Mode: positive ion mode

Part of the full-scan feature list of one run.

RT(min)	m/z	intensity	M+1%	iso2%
2.34	376.170	6.1e0	-	-
2.34	102.096	6.1e0	-	-
2.35	286.141	1.6e1	-	-
2.35	171.999	7.1e0	-	-
2.36	120.079	1.0e1	-	-
2.36	115.965	8.1e0	-	-
2.36	115.037	4.1e0	-	-
2.38	215.135	1.3e1	-	-
2.38	100.509	9.1e0	-	-
2.39	112.017	7.1e0	-	-
2.40	179.052	2.4e1	-	-
2.41	202.955	7.1e0	-	-
2.41	268.117	5.1e0	-	-
2.41	149.955	4.1e0	-	-
2.42	162.025	9.8e0	-	-
2.43	111.023	1.9e1	-	-
2.44	448.155	3.4e1	-	-
2.44	186.962	2.9e1	-	-
2.45	151.044	4.1e0	-	-
2.47	111.018	2.1e1	-	-
2.47	158.003	1.5e1	-	-
2.47	102.094	1.0e1	-	-
2.47	163.940	4.1e0	-	-
2.48	114.973	1.2e1	-	-
2.48	117.961	6.1e0	-	-
2.49	128.031	5.1e0	-	-
2.49	115.959	8.6e0	-	-
2.50	114.969	8.3e0	-	-
2.50	320.187	8.1e0	-	-
2.50	116.075	6.2e0	-	-
2.50	191.988	4.1e0	-	-
2.51	178.993	3.0e0	-	-
2.52	102.088	7.2e0	-	-
2.52	160.955	4.8e0	-	-
2.53	112.955	6.1e0	-	-
2.53	149.019	4.8e0	-	-
2.53	536.174	3.0e0	-	-
2.54	113.002	9.1e0	-	-
2.55	168.096	1.5e1	-	-
2.55	145.930	1.2e1	-	-
